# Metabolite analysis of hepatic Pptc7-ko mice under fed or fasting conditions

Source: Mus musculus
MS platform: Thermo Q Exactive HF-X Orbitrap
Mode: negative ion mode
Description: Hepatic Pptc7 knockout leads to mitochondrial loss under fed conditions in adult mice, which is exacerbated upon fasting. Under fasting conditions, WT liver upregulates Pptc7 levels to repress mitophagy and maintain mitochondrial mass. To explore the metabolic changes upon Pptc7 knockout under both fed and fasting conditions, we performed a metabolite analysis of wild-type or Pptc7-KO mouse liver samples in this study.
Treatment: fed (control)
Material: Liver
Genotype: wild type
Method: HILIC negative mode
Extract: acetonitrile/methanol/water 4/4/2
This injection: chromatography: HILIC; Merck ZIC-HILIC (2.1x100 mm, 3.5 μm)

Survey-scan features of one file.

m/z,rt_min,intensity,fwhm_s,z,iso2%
547.293,1.96,6.9e5,15,-,-
447.206,1.96,6.0e5,4,-,-
124.006,1.97,5.7e6,8,-,-
180.033,1.97,4.0e6,11,-,-
85.003,1.97,2.3e6,10,-,-
167.082,1.97,6.3e5,13,-,-
500.267,1.99,1.0e6,10,1,-
514.506,2.00,5.9e5,6,-,-
151.060,2.01,3.0e6,13,-,-
385.223,2.01,2.0e6,11,1,-
91.029,2.02,9.9e5,4,-,-
371.207,2.03,7.9e5,9,-,-
118.058,2.04,2.9e6,8,1,-
78.918,2.04,5.9e5,15,-,-
197.042,2.05,2.5e6,21,-,-
137.986,2.05,2.3e6,24,-,-
345.170,2.05,6.3e5,7,-,-
199.058,2.05,6.2e5,17,-,-
94.980,2.06,4.9e6,33,-,-
513.530,2.06,2.2e6,21,1,-
555.272,2.06,1.5e6,10,1,-
103.003,2.06,9.9e5,6,-,-
254.176,2.06,9.0e5,14,-,-
80.916,2.06,6.6e5,19,-,-
150.001,2.08,7.3e5,13,-,-
256.191,2.09,1.6e6,11,-,-
507.272,2.09,7.2e5,8,-,-
349.202,2.10,4.5e6,7,1,-
129.055,2.10,3.6e6,11,-,-
171.102,2.10,9.4e5,24,-,-
514.063,2.10,6.1e5,6,-,-
509.288,2.10,6.0e5,7,-,-
291.021,2.10,8.9e5,12,-,-
116.973,2.12,1.0e6,11,-,-
154.876,2.12,8.5e5,11,-,-
407.280,2.14,1.8e6,15,-,-
384.152,2.14,1.6e6,11,1,-
514.497,2.14,7.2e5,6,-,-
857.518,2.14,6.8e5,20,1,-
359.186,2.14,6.5e5,10,-,-
85.003,2.15,2.2e6,3,-,-
213.043,2.15,7.4e5,16,-,-
87.008,2.17,2.1e6,17,-,-
85.003,2.17,2.3e6,9,-,-
128.017,2.17,2.1e6,16,-,-
71.049,2.17,6.2e5,17,-,-
226.144,2.18,2.0e6,14,1,-
275.069,2.18,7.3e5,25,-,-
379.212,2.19,3.1e6,17,1,-
714.508,2.19,2.6e6,22,1,-
788.523,2.19,2.1e6,19,1,-
740.523,2.19,1.9e6,17,-,-
228.160,2.19,1.3e6,13,-,-
574.804,2.19,7.7e5,14,-,-
265.145,2.19,7.3e5,12,-,-
572.805,2.20,2.2e6,15,-,-
430.835,2.20,2.0e6,12,1,26
739.512,2.20,1.6e6,12,-,-
530.279,2.20,1.6e6,28,1,-
379.251,2.20,1.4e6,12,1,-
470.828,2.20,1.4e6,19,1,22
363.218,2.20,1.2e6,13,1,-
412.825,2.20,1.1e6,11,-,-
768.547,2.20,1.0e6,15,-,-
114.933,2.20,9.4e5,16,-,-
232.694,2.20,8.5e5,17,-,-
281.089,2.20,6.8e5,9,-,-
743.543,2.20,6.4e5,19,-,-
113.023,2.20,5.8e5,16,-,-
242.139,2.21,1.2e6,14,-,-
295.887,2.21,1.1e6,12,-,-
253.217,2.21,6.1e5,16,-,-
284.267,2.22,3.1e6,35,-,-
233.030,2.22,2.3e6,46,-,-
117.928,2.22,2.0e6,30,-,-
352.857,2.22,2.0e6,11,-,-
227.022,2.22,1.5e6,10,-,-
452.817,2.22,1.4e6,28,-,-
522.330,2.22,1.3e6,24,1,-
723.980,2.22,1.2e6,8,2,-
130.956,2.22,1.0e6,12,-,-
174.961,2.22,9.8e5,22,-,-
550.360,2.22,9.2e5,22,-,-
157.086,2.22,8.6e5,18,-,-
214.913,2.22,8.3e5,13,-,-
439.194,2.22,7.6e5,24,-,-
330.194,2.22,7.2e5,14,-,-
194.905,2.22,6.4e5,12,-,-
571.289,2.22,6.0e5,34,-,-
377.197,2.22,5.8e5,24,-,-
84.950,2.23,3.9e6,19,-,-
170.081,2.23,1.1e6,15,-,-
115.075,2.23,6.6e5,11,-,-
346.063,2.23,5.8e5,11,-,-
94.980,2.24,4.7e6,22,-,-
206.082,2.24,2.5e6,20,-,-
112.987,2.24,2.2e6,27,-,-
199.170,2.24,1.7e6,16,1,-
101.060,2.24,1.6e6,14,-,-
71.013,2.24,1.5e6,18,-,-
145.013,2.24,1.3e6,43,-,-
139.006,2.24,1.1e6,7,-,-
130.086,2.24,9.4e5,22,-,-
85.028,2.24,7.1e5,11,-,-
222.026,2.24,6.8e5,13,-,-
196.902,2.24,6.6e5,13,-,-
200.129,2.24,4.3e6,8,1,-
329.190,2.24,3.9e6,27,-,-
142.998,2.24,3.7e6,27,-,-
158.081,2.24,3.5e6,19,1,-
129.018,2.24,3.1e6,25,-,-
173.008,2.24,3.1e6,48,-,-
111.008,2.24,1.9e6,34,-,-
231.019,2.24,1.4e6,9,-,-
186.113,2.24,1.2e6,8,-,-
201.113,2.24,1.2e6,7,-,-
157.122,2.24,1.1e6,9,-,-
125.023,2.24,1.1e6,12,-,-
83.024,2.24,8.8e5,50,-,-
129.091,2.24,8.4e5,8,-,-
74.024,2.24,7.5e5,31,-,-
313.119,2.24,6.5e5,5,-,-
216.124,2.24,6.1e5,21,-,-
229.144,2.24,6.1e5,9,-,-
326.056,2.25,3.5e6,15,1,-
293.945,2.25,2.9e6,16,-,-
274.880,2.25,1.7e6,15,-,-
463.999,2.25,1.6e6,9,-,-
483.011,2.25,1.4e6,9,-,-
365.233,2.25,1.3e6,34,-,-
313.898,2.25,1.1e6,11,-,-
723.478,2.25,1.1e6,8,-,-
253.144,2.25,1.1e6,11,-,-
145.086,2.25,9.3e5,7,-,-
227.201,2.25,8.7e5,18,-,-
315.174,2.25,8.7e5,18,-,-
484.008,2.25,6.8e5,7,-,-
171.138,2.25,6.3e5,10,-,-
137.035,2.25,6.0e5,13,-,-
464.054,2.25,5.9e5,13,-,-
131.070,2.26,4.7e6,10,-,-
275.930,2.26,1.7e6,11,-,-
115.039,2.26,1.4e6,7,-,-
155.946,2.26,1.2e6,23,-,-
541.978,2.26,9.9e5,11,-,-
143.107,2.26,6.7e5,18,-,-
305.000,2.26,6.4e5,9,-,-
533.186,2.27,3.5e6,17,1,-
294.942,2.27,2.1e6,15,-,-
440.105,2.27,1.7e6,13,1,-
398.132,2.27,1.4e6,24,-,-
370.923,2.27,8.8e5,17,-,-
156.943,2.27,8.5e5,20,-,-
494.828,2.28,2.7e6,20,1,22
512.838,2.28,2.1e6,17,1,29
310.956,2.28,1.6e6,19,-,-
742.539,2.28,1.5e6,19,-,-
251.078,2.28,1.2e6,19,-,-
386.077,2.28,1.0e6,13,-,-
208.072,2.28,8.4e5,17,-,-
632.771,2.28,6.7e5,12,-,-
508.813,2.28,5.9e5,15,-,-
185.012,2.29,2.2e6,27,-,-
741.527,2.29,7.6e5,19,-,-
173.957,2.30,5.6e6,22,-,-
97.003,2.30,2.0e6,5,-,-
392.851,2.30,1.7e6,24,1,22
534.820,2.30,8.5e5,23,-,-
310.099,2.30,8.5e5,22,-,-
654.809,2.30,6.1e5,7,-,-
174.954,2.30,3.6e6,23,-,-
314.873,2.30,2.5e6,24,-,-
332.884,2.30,2.0e6,22,1,18
234.975,2.30,6.8e5,18,-,-
392.905,2.31,2.2e6,27,-,-
183.015,2.31,2.0e6,14,-,-
254.906,2.31,1.7e6,40,-,-
336.909,2.31,1.6e6,24,-,-
516.810,2.31,1.3e6,16,-,-
396.931,2.31,1.3e6,14,1,-
514.064,2.31,7.3e5,21,-,-
396.876,2.31,7.2e5,24,-,-
672.765,2.31,6.3e5,14,1,-
452.872,2.31,6.2e5,7,-,-
97.003,2.32,2.3e6,7,-,-
315.927,2.32,1.7e6,23,-,-
215.042,2.32,1.1e6,13,-,-
514.073,2.32,9.7e5,16,1,-
573.805,2.32,8.5e5,15,-,-
134.018,2.32,6.7e5,15,-,-
249.063,2.33,8.2e5,13,-,-
146.907,2.33,7.4e5,12,-,-
195.087,2.34,4.0e6,21,-,-
414.887,2.34,1.9e6,27,1,-
172.036,2.34,1.7e6,12,-,-
328.116,2.34,1.1e6,19,-,-
134.074,2.34,7.1e5,19,-,-
485.327,2.34,6.7e5,19,-,-
276.943,2.34,6.5e5,22,-,-
126.904,2.34,6.2e5,163,-,-
167.979,2.34,6.2e5,13,-,-
254.961,2.35,3.8e6,24,-,-
135.970,2.35,3.3e6,49,-,-
107.035,2.35,2.2e6,22,-,-
147.029,2.35,1.9e6,10,-,-
112.014,2.35,1.6e6,13,-,-
474.853,2.35,1.5e6,33,-,-
594.788,2.35,9.9e5,17,1,-
305.023,2.35,9.3e5,40,-,-
456.844,2.35,9.2e5,15,1,-
408.059,2.35,8.8e5,15,-,-
374.839,2.35,6.4e5,17,-,-
135.043,2.36,2.5e6,23,-,-
330.901,2.36,6.3e5,23,-,-
142.014,2.38,1.0e6,33,-,-
85.003,2.39,2.5e6,5,-,-
226.144,2.41,1.2e6,9,-,-
514.497,2.42,8.4e5,14,1,-
134.019,2.43,6.6e5,13,-,-
228.160,2.44,7.9e5,10,-,-
84.950,2.46,3.3e6,37,-,-
356.121,2.48,7.5e5,8,-,-
513.530,2.49,2.3e6,10,1,-
85.003,2.49,2.2e6,12,-,-
133.946,2.49,1.9e6,10,-,-
599.262,2.49,1.5e6,12,1,-
515.030,2.49,1.1e6,11,1,-
134.145,2.49,9.6e5,11,-,-
515.053,2.49,8.6e5,9,-,-
575.142,2.49,6.9e5,20,-,-
134.149,2.49,6.8e5,10,-,-
154.876,2.49,6.0e5,18,-,-
384.152,2.50,2.1e6,10,1,-
312.095,2.50,7.8e5,22,-,-
136.006,2.52,1.6e6,4,-,-
124.971,2.53,5.9e5,46,-,-
370.100,2.54,1.5e6,10,-,-
123.901,2.54,9.7e5,38,-,-
213.037,2.54,8.8e5,13,-,-
295.042,2.54,6.8e5,23,-,-
119.946,2.55,1.1e6,27,-,-
208.934,2.57,1.9e6,27,-,-
135.970,2.58,3.2e6,4,-,-
555.272,2.58,1.2e6,26,1,-
500.268,2.60,1.9e6,31,1,-
91.029,2.60,1.1e6,25,-,-
116.971,2.60,8.9e5,12,-,-
112.998,2.60,7.5e5,13,-,-
210.931,2.60,7.0e5,28,-,-
114.935,2.62,1.7e6,2,-,-
199.058,2.63,1.1e6,21,-,-
291.021,2.63,6.6e5,18,-,-
135.970,2.64,2.9e6,6,-,-
99.008,2.64,2.4e6,5,-,-
313.931,2.67,1.0e6,28,-,-
361.202,2.68,3.6e6,17,1,-
202.033,2.68,1.3e6,15,-,-
285.207,2.68,9.7e5,13,1,-
167.931,2.68,6.0e5,38,-,-
116.024,2.69,1.8e6,95,-,-
197.042,2.69,6.6e5,15,-,-
85.003,2.70,2.1e6,6,-,-
136.006,2.72,5.2e6,20,1,4
135.970,2.72,2.8e6,2,-,-
135.970,2.76,2.7e6,17,-,-
244.897,2.76,9.4e5,17,-,-
510.253,2.79,7.1e5,39,-,-
276.969,2.80,1.6e6,20,-,-
185.006,2.80,7.1e5,18,-,-
122.021,2.80,6.1e5,20,-,-
267.160,2.84,4.0e6,16,-,-
594.272,2.84,1.8e6,29,1,-
128.009,2.84,7.7e5,14,-,-
509.289,2.84,7.2e5,20,-,-
253.144,2.85,1.3e6,18,1,-
289.142,2.85,8.7e5,16,-,-
87.008,2.86,2.1e6,14,-,-
268.163,2.88,6.8e5,17,-,-
269.176,2.89,6.3e5,16,-,-
261.024,2.91,6.8e5,16,-,-
157.012,2.92,2.6e6,17,-,-
128.017,2.93,9.2e5,38,-,-
135.060,2.93,7.6e5,5,-,-
200.129,2.96,3.2e6,29,-,-
91.029,2.96,1.1e6,6,-,-
135.001,2.96,1.0e6,5,-,-
670.289,2.96,7.0e5,15,-,-
85.003,2.97,2.1e6,4,-,-
507.273,2.97,1.2e6,20,1,-
116.928,3.01,4.1e6,7,-,-
135.970,3.04,2.7e6,5,-,-
372.211,3.05,9.1e5,25,-,-
134.046,3.06,2.4e6,5,-,-
175.024,3.06,7.9e5,22,-,-
85.003,3.07,2.0e6,5,-,-
91.029,3.07,1.1e6,8,-,-
122.024,3.07,7.3e5,12,-,-
171.052,3.07,6.5e5,20,-,-
135.060,3.09,9.8e5,13,-,-
84.950,3.10,3.4e6,7,-,-
279.039,3.10,5.0e6,32,-,-
371.207,3.14,3.6e6,33,-,-
390.945,3.14,7.3e5,26,-,-
217.034,3.16,5.4e6,27,-,-
84.950,3.16,3.2e6,6,-,-
667.134,3.16,7.3e5,9,1,-
255.160,3.16,7.0e5,19,-,-
85.003,3.17,2.0e6,6,-,-
82.029,3.17,1.8e6,14,-,-
299.037,3.17,1.3e6,27,-,-
375.054,3.17,9.7e5,13,-,-
309.025,3.17,7.9e5,10,-,-
417.056,3.17,7.0e5,15,-,-
122.024,3.18,8.4e5,3,-,-
330.978,3.18,5.9e5,22,-,-
136.027,3.19,4.1e6,23,1,-
115.039,3.19,2.6e6,12,-,-
85.003,3.19,2.0e6,5,-,-
116.927,3.20,4.7e6,11,-,-
220.008,3.20,4.0e6,26,1,-
483.086,3.20,2.2e6,14,1,-
281.036,3.20,1.7e6,30,1,-
308.996,3.20,1.1e6,26,-,-
672.305,3.20,9.8e5,11,1,-
245.029,3.21,5.8e5,9,-,-
305.710,3.21,5.8e5,15,-,-
208.028,3.26,3.7e6,29,-,-
333.094,3.26,1.5e6,23,1,-
122.024,3.26,1.0e6,5,-,-
886.553,3.26,7.3e5,55,-,-
115.039,3.27,2.6e6,5,-,-
82.029,3.27,2.3e6,7,-,-
361.125,3.27,1.1e6,28,-,-
124.006,3.27,7.9e5,32,-,-
140.034,3.30,2.3e6,20,-,-
242.816,3.30,1.4e6,10,-,-
243.305,3.30,1.0e6,7,-,-
591.117,3.30,8.6e5,12,1,-
286.068,3.30,7.9e5,16,-,-
327.023,3.30,6.8e5,26,-,-
200.056,3.31,4.0e6,21,1,-
509.113,3.31,3.5e6,11,1,-
115.039,3.31,3.0e6,3,-,-
152.034,3.31,2.5e6,22,1,-
347.109,3.31,2.2e6,14,-,-
303.029,3.31,1.9e6,16,1,-
210.044,3.31,1.7e6,37,-,-
458.983,3.31,1.4e6,13,1,-
347.047,3.31,1.2e6,16,-,-
122.024,3.31,1.0e6,7,-,-
416.167,3.31,9.0e5,22,1,-
462.955,3.31,8.6e5,11,-,-
341.039,3.31,7.6e5,17,-,-
440.973,3.31,6.8e5,11,-,-
775.165,3.31,6.5e5,7,1,-
116.927,3.32,4.5e6,48,-,-
328.039,3.32,1.1e6,18,-,-
244.059,3.33,1.1e6,18,-,-
116.024,3.34,1.8e6,12,-,-
332.082,3.34,7.9e5,15,-,-
407.068,3.35,1.1e6,20,-,-
168.033,3.36,2.3e6,18,-,-
135.970,3.38,2.6e6,3,-,-
186.113,3.38,9.2e5,30,-,-
245.077,3.39,1.8e6,13,1,-
84.950,3.40,3.2e6,28,-,-
135.970,3.43,2.9e6,9,-,-
885.550,3.43,1.3e6,59,-,-
244.897,3.43,1.1e6,29,-,-
112.051,3.44,1.8e6,14,-,-
169.011,3.44,1.2e6,25,-,-
134.046,3.47,2.9e6,45,-,-
305.023,3.47,1.1e6,34,-,-
171.986,3.47,9.0e5,21,-,-
375.894,3.47,8.1e5,78,-,-
140.908,3.47,6.2e5,9,-,-
396.876,3.47,5.9e5,41,-,-
146.850,3.47,5.8e5,8,-,-
260.974,3.48,6.1e5,22,-,-
91.029,3.49,1.0e6,7,-,-
112.051,3.52,2.0e6,5,-,-
456.843,3.52,6.3e5,68,-,-
209.066,3.52,6.1e5,19,-,-
116.024,3.53,1.6e6,15,-,-
337.236,3.53,6.7e5,26,-,-
149.045,3.53,6.2e5,19,-,-
255.088,3.54,6.8e5,14,-,-
115.039,3.55,4.6e6,22,1,-
168.015,3.55,1.0e6,11,-,-
197.042,3.56,9.4e5,20,-,-
167.931,3.56,6.7e5,23,-,-
164.057,3.59,7.0e5,18,-,-
414.887,3.60,1.4e6,72,-,-
534.820,3.60,6.7e5,38,-,-
474.853,3.61,1.3e6,78,-,-
512.838,3.61,9.6e5,70,-,-
516.810,3.61,8.0e5,26,-,-
452.817,3.61,6.2e5,71,1,29
470.828,3.61,6.0e5,34,1,-
434.861,3.63,5.0e6,106,1,18
